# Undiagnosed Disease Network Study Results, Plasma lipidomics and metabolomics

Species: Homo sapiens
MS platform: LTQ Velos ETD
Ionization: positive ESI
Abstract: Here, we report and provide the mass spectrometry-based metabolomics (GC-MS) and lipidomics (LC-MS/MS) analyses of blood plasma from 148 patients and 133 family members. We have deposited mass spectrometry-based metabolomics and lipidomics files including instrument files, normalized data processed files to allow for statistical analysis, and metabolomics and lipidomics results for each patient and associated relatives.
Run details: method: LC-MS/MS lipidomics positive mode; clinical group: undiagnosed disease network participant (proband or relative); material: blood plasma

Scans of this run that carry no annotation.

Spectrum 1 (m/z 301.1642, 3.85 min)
# peak_mz	I(rel)
169.1860	8
191.2202	15
209.2434	34
213.0456	12
217.2384	25
227.0162	29
241.0139	40
241.8208	23
245.2873	19
255.3048	25
269.1819	12
273.3405	26
283.2599	100
284.2310	21

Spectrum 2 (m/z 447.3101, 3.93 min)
# peak_mz	I(rel)
255.2108	19
256.2141	45
273.2212	45
274.2247	100
402.3099	3
412.2933	8
430.3026	4

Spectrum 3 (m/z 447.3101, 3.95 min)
# peak_mz	I(rel)
255.1614	6
256.2285	15
273.2425	44
274.2344	100
288.2189	4
402.3136	23
412.2916	12
430.3270	29

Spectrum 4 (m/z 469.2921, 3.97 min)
# peak_mz	I(rel)
179.0882	17
184.1117	7
381.4242	9
384.0469	7
386.8688	8
407.3709	6
409.1581	24
410.4353	7
411.3197	9
423.4244	8
425.3151	7
426.4751	6
451.2437	100
452.3696	36

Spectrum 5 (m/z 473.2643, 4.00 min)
# peak_mz	I(rel)
284.8472	5
357.1857	5
371.2053	5
372.7943	5
377.3812	11
379.2867	5
391.1093	8
413.1341	30
415.0928	32
417.2068	23
419.2943	6
437.3591	41
455.1023	100
456.1998	10

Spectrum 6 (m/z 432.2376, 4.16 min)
# peak_mz	I(rel)
315.1766	8
317.3530	4
321.0605	9
346.9664	10
374.0643	7
374.9323	7
377.1808	15
378.2710	10
388.2421	5
396.2902	92
397.3240	5
413.3004	6
414.3655	77
415.2592	100

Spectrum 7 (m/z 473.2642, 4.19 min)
# peak_mz	I(rel)
229.0851	25
251.1848	20
343.0044	26
357.0353	37
369.3371	38
388.1461	26
415.1232	90
417.3352	40
429.9246	32
431.0892	19
437.4008	54
444.2536	20
446.9539	19
455.0541	100

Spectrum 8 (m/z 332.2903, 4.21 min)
# peak_mz	I(rel)
134.1470	7
181.0254	16
206.0593	8
223.1223	5
248.0374	10
258.2396	25
274.0028	15
275.0772	17
276.1223	14
296.8270	22
300.1755	5
304.2166	7
314.0718	100
315.1284	8

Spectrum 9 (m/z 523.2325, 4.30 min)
# peak_mz	I(rel)
265.2087	6
299.0367	4
425.0724	6
437.9329	8
440.7837	6
463.0189	24
464.2449	9
465.1046	100
487.2514	9
493.6868	5
496.8432	5
504.4393	48
505.3092	27
516.7097	7

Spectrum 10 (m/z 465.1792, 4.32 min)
# peak_mz	I(rel)
331.1090	4
377.0626	3
387.1355	64
408.1974	4
409.0821	93
433.1264	100
447.2807	6

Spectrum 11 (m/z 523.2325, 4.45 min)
# peak_mz	I(rel)
463.1111	12
465.1124	100
504.6006	12
505.3765	5

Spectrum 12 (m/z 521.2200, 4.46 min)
# peak_mz	I(rel)
121.1011	6
128.9531	8
135.1158	7
234.9819	5
264.2690	74
265.2726	17
280.2642	29
281.2678	7
282.2791	15
379.6971	6
501.7134	6
502.4980	100
503.5012	46
512.5858	5

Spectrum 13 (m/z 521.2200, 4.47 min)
# peak_mz	I(rel)
264.2614	18
265.2602	3
280.2991	5
461.1751	4
485.2064	5
490.5673	3
502.5256	100
503.4891	55
504.2971	5

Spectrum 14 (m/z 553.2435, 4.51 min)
# peak_mz	I(rel)
465.2599	20
466.2136	17
495.1566	100

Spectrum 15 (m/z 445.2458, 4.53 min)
# peak_mz	I(rel)
271.2910	10
284.2023	10
285.3354	7
329.0095	7
333.1644	7
357.3654	12
362.9777	11
385.0012	20
386.1998	8
391.3184	9
399.3198	9
409.2966	42
427.3270	100
428.9703	66

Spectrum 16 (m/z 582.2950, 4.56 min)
# peak_mz	I(rel)
195.0417	19
313.1204	7
369.1823	21
439.1279	59
495.1904	100

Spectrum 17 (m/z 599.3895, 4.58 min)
# peak_mz	I(rel)
166.1558	4
184.0872	55
216.0461	39
298.1284	100
302.1159	18
385.2844	20
459.3210	5
467.3042	20
499.2578	54
539.1205	4

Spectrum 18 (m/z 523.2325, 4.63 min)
# peak_mz	I(rel)
342.9829	10
355.0924	9
438.0353	10
441.0948	33
463.1588	44
465.0594	100
467.1281	13
478.9203	19
485.3107	15
487.1700	12
491.4614	10
504.5938	82
505.3311	71
511.7762	13

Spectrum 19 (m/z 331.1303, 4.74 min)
# peak_mz	I(rel)
101.0272	4
174.9756	59
181.1139	5
227.0854	13
231.1623	38
271.2277	5
275.0275	100
313.2395	18

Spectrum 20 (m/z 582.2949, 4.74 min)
# peak_mz	I(rel)
128.9535	3
195.0417	18
313.1188	7
369.1822	23
439.1279	60
495.1900	100

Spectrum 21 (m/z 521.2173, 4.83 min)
# peak_mz	I(rel)
264.2791	24
265.2392	8
279.2516	3
280.3452	5
282.3514	4
347.3313	7
461.2229	4
485.3618	5
502.5238	100
503.5409	49

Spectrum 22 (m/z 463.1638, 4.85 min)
# peak_mz	I(rel)
245.1191	6
253.1367	6
274.9570	29
313.1621	6
351.0520	25
380.9021	9
399.3399	7
403.1259	18
405.0747	9
407.0551	100
427.3269	18
444.2589	8
445.2807	79
446.3331	7

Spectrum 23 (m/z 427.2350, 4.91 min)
# peak_mz	I(rel)
269.2501	64
311.0961	8
315.3084	19
342.0688	8
343.3200	7
345.1316	96
366.9497	30
369.0877	60
381.3419	10
383.3240	16
391.4289	20
408.4147	13
409.3504	100
410.2384	28

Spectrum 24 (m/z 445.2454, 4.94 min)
# peak_mz	I(rel)
271.1883	7
303.0363	7
341.2436	7
360.9221	9
362.9526	57
385.0743	43
387.0478	23
391.2199	10
399.3106	11
401.1987	8
409.2305	25
427.2975	100
428.1924	12
429.1248	82

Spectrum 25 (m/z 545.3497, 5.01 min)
# peak_mz	I(rel)
377.1333	18
388.0368	13
423.4394	100
455.3760	19
460.9352	18
463.0921	38
484.0624	15
485.0869	30
487.3970	29
502.6886	12
513.4227	15
526.7745	15
527.4289	60
528.4030	18

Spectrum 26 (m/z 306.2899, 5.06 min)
# peak_mz	I(rel)
125.1210	64
187.2249	15
207.1531	18
221.0027	100
224.1335	36
229.2280	22
236.1970	39
246.1353	17
247.2411	15
260.2790	15
264.2537	20
283.0482	17
288.2668	62
289.2265	52

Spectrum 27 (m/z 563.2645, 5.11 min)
# peak_mz	I(rel)
416.0408	12
451.3940	7
478.1240	11
479.1340	10
481.1560	16
502.7234	16
503.3788	34
505.1891	27
506.1844	8
507.2372	100
519.0785	12
527.1113	6
544.4788	27
545.3577	39

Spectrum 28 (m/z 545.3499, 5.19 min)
# peak_mz	I(rel)
391.3714	17
394.0235	15
423.3384	100
460.1012	21
462.9997	29
485.4287	26
487.2694	39
489.2868	19
501.1115	15
509.4606	22
513.3746	40
526.5656	25
527.3872	72
528.3350	19

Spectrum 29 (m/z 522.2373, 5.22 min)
# peak_mz	I(rel)
264.3314	6
265.2788	13
279.2277	6
280.2296	10
347.3083	30
348.2445	15
448.2320	6
449.1262	72
466.1708	8
486.5476	6
503.5154	100
504.4464	51
505.3318	15
513.2322	11

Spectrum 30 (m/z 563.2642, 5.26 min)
# peak_mz	I(rel)
370.1081	11
477.8332	14
478.8744	19
480.9401	23
503.3135	47
505.1613	35
507.1780	100
519.0724	9
531.6463	9
536.0338	10
536.9325	9
544.5858	60
545.3928	87
554.4081	9

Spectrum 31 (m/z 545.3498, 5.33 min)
# peak_mz	I(rel)
387.1537	19
416.0231	11
423.3048	16
455.4919	13
478.2427	100
484.4892	20
485.4112	26
487.0211	36
509.3226	12
513.3090	13
518.8932	15
525.7996	12
526.5587	23
527.4355	66

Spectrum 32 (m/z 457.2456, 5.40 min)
# peak_mz	I(rel)
337.3185	5
340.9413	6
369.4369	5
372.0090	11
375.0236	14
377.3559	4
397.1711	10
398.0159	7
399.1639	38
415.2744	13
421.3705	5
438.7166	12
439.3789	100
440.2534	6

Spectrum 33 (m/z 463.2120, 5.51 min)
# peak_mz	I(rel)
128.9535	100
129.1524	16
164.9220	36
176.1188	12
184.0389	14
274.8178	14
320.9194	16
329.0923	19
343.1302	33
407.0828	99
463.2155	26

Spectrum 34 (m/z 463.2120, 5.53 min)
# peak_mz	I(rel)
221.2791	8
320.9540	9
343.2399	8
378.8749	19
381.0058	11
402.9662	18
405.0819	19
407.1082	56
419.3430	16
427.3374	20
436.8361	8
444.3651	17
445.3278	100
446.1515	27

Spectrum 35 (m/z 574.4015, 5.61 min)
# peak_mz	I(rel)
128.9535	14
156.0163	6
164.0116	6
184.0733	13
201.1322	6
349.4235	6
375.1710	100
402.6897	6
410.8560	10
431.2343	65
439.1786	6
458.9669	7
487.3000	13
572.8671	7

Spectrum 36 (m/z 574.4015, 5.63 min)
# peak_mz	I(rel)
431.2894	24
459.2516	5
471.1599	7
487.2679	100
489.1111	10
492.9302	11
514.1747	11
515.2692	8
516.5373	9
530.8267	7
542.4505	5
555.6661	6
556.4558	27
557.2576	16

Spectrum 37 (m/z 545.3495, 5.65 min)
# peak_mz	I(rel)
206.9650	24
416.1559	27
445.1769	61
460.2271	74
463.0547	32
484.3669	29
485.2098	50
487.2190	55
509.4794	37
513.2827	32
526.8717	35
527.5768	100
528.2941	22
536.8414	65

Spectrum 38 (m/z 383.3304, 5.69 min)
# peak_mz	I(rel)
157.0506	13
159.0774	6
163.1844	11
193.2271	6
239.0962	6
247.2798	16
271.1329	8
281.2113	6
301.0829	10
309.2279	5
323.2149	12
325.2728	8
365.2723	100
366.2147	21

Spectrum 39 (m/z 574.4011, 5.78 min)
# peak_mz	I(rel)
396.3063	5
431.2058	22
486.5929	12
487.3193	100
489.1118	10
493.1086	9
514.1932	8
515.2602	11
516.3085	7
517.2709	7
542.2888	12
555.4930	9
556.5005	20
557.3977	14

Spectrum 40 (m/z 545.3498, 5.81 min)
# peak_mz	I(rel)
184.0710	40
403.2508	35
416.2435	91
460.0135	49
462.9567	93
484.3921	56
485.0997	54
487.4242	40
488.2917	54
489.2574	47
509.3445	95
526.5989	100
527.3344	97
528.1954	52

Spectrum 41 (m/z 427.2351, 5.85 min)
# peak_mz	I(rel)
269.2301	28
273.1857	10
287.1856	17
315.3206	18
339.2760	10
341.9910	15
343.2714	12
345.0680	100
367.3433	20
369.0880	35
384.2760	10
408.4705	12
409.2479	96
410.3040	19

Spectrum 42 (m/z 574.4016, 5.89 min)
# peak_mz	I(rel)
152.8049	3
253.0524	3
302.3698	3
316.1750	3
319.1121	4
375.1715	100
377.2000	4
401.7416	3
420.3662	10
431.2345	82
479.2766	3
487.2966	19

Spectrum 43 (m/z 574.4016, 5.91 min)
# peak_mz	I(rel)
419.3640	13
420.3983	32
431.2302	16
451.4179	41
452.3792	100
483.5311	4
487.2566	59
514.1631	3
516.2546	5
542.4637	8
555.5818	6
556.4506	17
557.3460	9

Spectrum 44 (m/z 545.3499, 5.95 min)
# peak_mz	I(rel)
253.2474	8
333.4096	10
357.1100	15
415.4329	11
460.2167	70
461.0471	10
463.9436	12
481.2992	12
483.2853	10
485.2623	38
487.2117	22
497.4645	10
513.3041	11
527.4251	100

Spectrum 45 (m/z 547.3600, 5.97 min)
# peak_mz	I(rel)
128.9533	100
133.0867	58
166.9120	32
173.8798	32
180.1188	31
186.0006	31
247.1038	30
248.7520	36
262.2509	57
311.6702	34
455.1826	79
488.5099	46
522.7501	30
528.5127	70

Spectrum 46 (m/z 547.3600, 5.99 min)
# peak_mz	I(rel)
323.0569	15
461.9343	14
463.0837	16
487.1573	22
488.2589	27
489.0781	23
490.3219	17
503.2687	15
504.3594	12
515.3815	11
528.5068	60
529.3936	100
530.3687	71
538.5439	43

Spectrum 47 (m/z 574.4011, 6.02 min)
# peak_mz	I(rel)
128.1077	3
131.0874	4
266.7609	3
375.1717	100
401.4323	3
419.3629	5
420.3662	9
431.2346	76
465.8398	4
487.2961	18

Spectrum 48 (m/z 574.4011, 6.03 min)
# peak_mz	I(rel)
419.3997	14
420.4350	29
431.2027	22
451.3917	53
452.3748	100
484.4686	6
487.2496	78
514.2025	5
542.4803	8
556.4587	7

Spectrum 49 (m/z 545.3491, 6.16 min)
# peak_mz	I(rel)
211.1600	15
304.2376	26
312.1754	22
397.1483	32
457.3097	14
463.2649	20
482.3134	32
489.1985	10
527.5262	100
528.3057	5

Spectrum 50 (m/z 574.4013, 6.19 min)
# peak_mz	I(rel)
375.1583	4
431.1262	22
481.1313	12
481.8346	4
487.2003	100
556.5283	3
557.4349	3

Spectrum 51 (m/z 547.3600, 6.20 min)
# peak_mz	I(rel)
383.0114	9
417.3521	6
431.5151	8
432.3031	13
462.5287	9
486.3970	7
487.2420	30
488.2403	25
489.1944	6
511.3966	7
515.4360	13
528.4510	34
529.5634	100
530.4995	29

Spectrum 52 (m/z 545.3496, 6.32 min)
# peak_mz	I(rel)
183.9906	60
185.0355	14
219.2452	4
457.7838	4
463.0503	9
478.3047	4
484.0547	7
485.1454	19
487.3763	9
499.4104	3
500.6689	6
501.3100	6
527.3069	100
528.3476	12

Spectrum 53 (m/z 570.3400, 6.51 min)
# peak_mz	I(rel)
184.0717	61
185.1212	25
186.0773	12
371.2693	7
485.1671	3
509.2881	5
510.3660	7
512.3796	5
550.5470	6
551.4412	4
552.3875	100
553.5173	36

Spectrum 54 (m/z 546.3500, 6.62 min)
# peak_mz	I(rel)
104.1067	5
184.0732	100
185.0769	35
186.0776	24
528.3340	3
546.3446	6

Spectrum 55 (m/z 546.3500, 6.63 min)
# peak_mz	I(rel)
184.0101	96
185.0331	35
186.0262	20
526.3322	3
527.3522	35
528.3270	100
529.3301	18

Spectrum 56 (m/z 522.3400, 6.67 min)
# peak_mz	I(rel)
104.1068	3
184.0733	100
185.0770	40
186.0778	27
504.3349	4

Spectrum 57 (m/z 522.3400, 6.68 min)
# peak_mz	I(rel)
184.0114	89
185.0312	37
186.0321	21
502.3024	4
503.3536	31
504.3054	100

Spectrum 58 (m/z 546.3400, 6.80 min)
# peak_mz	I(rel)
104.1068	41
105.1102	12
167.9799	8
184.0733	100
185.0771	34
185.9904	4
186.0779	22
485.2045	8
503.2147	5
528.3357	8
546.3461	17

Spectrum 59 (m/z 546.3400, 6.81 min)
# peak_mz	I(rel)
184.0350	29
185.0355	10
186.1184	4
485.1773	7
526.3540	4
527.3386	68
528.3011	100
529.3373	8

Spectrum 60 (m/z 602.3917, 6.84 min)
# peak_mz	I(rel)
104.1068	100
182.8959	6
301.1975	8
334.7239	5
476.4173	5
483.2477	74
484.0347	5
485.2473	7
486.2827	10
530.6584	6
542.3242	21
544.3330	6

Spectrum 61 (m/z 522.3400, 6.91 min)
# peak_mz	I(rel)
104.1068	42
105.1101	13
184.0733	100
185.0770	36
186.0778	27
504.3351	9
522.3459	14

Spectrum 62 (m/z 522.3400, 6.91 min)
# peak_mz	I(rel)
184.0795	25
185.0812	10
186.0673	5
502.3882	4
503.3962	35
504.3498	100

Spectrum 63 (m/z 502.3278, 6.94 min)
# peak_mz	I(rel)
361.2619	12
443.2508	42
484.2661	30
502.3225	100

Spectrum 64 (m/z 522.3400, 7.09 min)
# peak_mz	I(rel)
104.1068	24
105.1100	8
167.9797	21
184.0732	46
185.0770	15
186.0776	11
461.2037	100
479.2156	4
504.3359	9
522.3444	27

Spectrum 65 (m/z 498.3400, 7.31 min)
# peak_mz	I(rel)
104.1068	4
184.0732	100
185.0770	41
186.0777	33
498.3446	3

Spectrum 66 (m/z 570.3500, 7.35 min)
# peak_mz	I(rel)
104.1068	51
184.0732	100
510.2668	10
511.2697	6
552.3447	9
570.3549	17

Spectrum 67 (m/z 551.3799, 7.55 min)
# peak_mz	I(rel)
146.9817	100
346.3331	56
368.3147	6
492.3071	92
551.3813	20

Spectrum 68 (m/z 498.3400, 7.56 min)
# peak_mz	I(rel)
104.1068	40
105.1101	11
184.0732	100
185.0769	36
186.0777	21
479.3321	4
480.3352	8
498.3460	19

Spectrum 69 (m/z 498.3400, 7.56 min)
# peak_mz	I(rel)
184.0768	32
185.0515	10
479.4076	100
480.2586	28

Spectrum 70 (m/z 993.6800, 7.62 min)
# peak_mz	I(rel)
104.1067	62
105.1101	12
184.0732	100
185.0768	20
186.0776	7
478.3283	8
479.3318	11
480.3350	7
496.3395	41
497.3428	57
498.3454	37

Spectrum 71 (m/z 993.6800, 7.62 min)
# peak_mz	I(rel)
478.3325	13
479.3339	17
480.3182	10
496.3411	73
497.3485	100
498.3311	65
510.3419	5
511.3575	7
512.3367	5
599.4382	18
600.4410	36
601.4315	31

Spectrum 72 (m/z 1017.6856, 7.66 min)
# peak_mz	I(rel)
104.1068	15
184.0732	100
478.3291	5
496.3396	25
522.3553	6

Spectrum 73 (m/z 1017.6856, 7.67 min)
# peak_mz	I(rel)
478.4221	16
496.3366	100
504.3957	12
510.3999	8
521.6893	4
522.3600	96
536.3883	8
625.4350	41
679.4550	8

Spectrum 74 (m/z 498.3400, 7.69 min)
# peak_mz	I(rel)
104.1068	47
105.1102	15
184.0733	100
185.0770	42
186.0778	32
480.3358	12
498.3463	33

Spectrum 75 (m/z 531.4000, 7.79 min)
# peak_mz	I(rel)
104.1068	49
105.1101	15
184.0733	100
185.0770	38
186.0777	26
513.3946	19
531.4050	67

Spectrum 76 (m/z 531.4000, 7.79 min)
# peak_mz	I(rel)
183.9901	29
185.0276	10
186.0152	5
511.3984	5
512.3734	49
513.3609	100

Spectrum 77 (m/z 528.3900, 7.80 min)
# peak_mz	I(rel)
104.1067	46
184.0732	100
510.3832	12
528.3939	49

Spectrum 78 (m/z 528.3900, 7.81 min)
# peak_mz	I(rel)
184.1104	22
510.4163	26
511.4329	100

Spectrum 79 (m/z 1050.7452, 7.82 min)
# peak_mz	I(rel)
104.1068	58
184.0733	100
258.1102	3
504.3448	10
511.3889	10
522.3555	57
529.3995	57

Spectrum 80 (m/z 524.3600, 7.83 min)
# peak_mz	I(rel)
184.0921	25
185.1044	10
186.0797	6
504.4253	4
505.4394	30
506.4027	100

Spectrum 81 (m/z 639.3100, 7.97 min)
# peak_mz	I(rel)
393.0862	4
394.0898	8
395.0919	7
526.1838	14
527.1867	28
582.2468	23
583.2494	100
639.3121	16

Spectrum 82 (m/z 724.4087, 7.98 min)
# peak_mz	I(rel)
238.9779	3
469.0937	4
477.1798	4
525.1763	16
527.1711	3
530.6819	3
581.2423	100
587.2544	4
637.3057	39

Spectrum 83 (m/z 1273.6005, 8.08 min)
# peak_mz	I(rel)
337.0226	6
393.0871	8
469.1150	5
525.1799	26
581.2423	100
637.3041	24

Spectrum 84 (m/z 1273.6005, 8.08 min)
# peak_mz	I(rel)
525.1456	16
581.2259	42
637.2726	100

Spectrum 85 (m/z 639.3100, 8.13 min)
# peak_mz	I(rel)
337.0239	3
338.0266	3
393.0863	4
394.0896	9
395.0916	7
526.1829	15
527.1863	29
582.2465	22
583.2493	100
639.3116	17

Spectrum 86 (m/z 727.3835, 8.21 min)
# peak_mz	I(rel)
117.8515	3
283.6967	3
286.1864	3
313.1192	6
369.1822	33
387.7337	3
412.1080	3
464.4500	4
470.2422	3
525.1628	5
546.5496	3
557.2075	18
613.2689	72
669.3315	100

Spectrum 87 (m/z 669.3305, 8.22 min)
# peak_mz	I(rel)
181.0262	17
245.0938	7
283.1095	11
313.1203	29
369.1826	100
383.1988	3
501.1440	4
557.2066	55
613.2696	97
669.3322	46

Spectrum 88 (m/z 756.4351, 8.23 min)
# peak_mz	I(rel)
181.0260	4
283.1094	4
313.1201	9
369.1823	50
557.2062	28
613.2690	98
669.3314	100

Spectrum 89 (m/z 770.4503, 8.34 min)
# peak_mz	I(rel)
504.4651	3
532.3646	4
598.4243	4
610.3889	5
667.2458	22
669.3734	100
685.0276	10
688.2640	9
689.3143	4
710.5486	5
711.4895	5
712.5821	10
726.5140	7
752.5347	11

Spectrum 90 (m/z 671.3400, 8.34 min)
# peak_mz	I(rel)
181.0261	18
284.1129	8
313.1201	18
314.1231	18
315.1258	10
369.1822	44
370.1858	68
371.1884	46
557.2053	7
558.2092	31
559.2122	43
614.2715	46
615.2748	100
671.3357	58

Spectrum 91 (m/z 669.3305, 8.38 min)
# peak_mz	I(rel)
181.0261	16
245.0937	8
283.1095	11
313.1201	30
339.1713	3
369.1824	100
383.1990	3
501.1432	3
557.2065	54
613.2693	100
669.3318	46
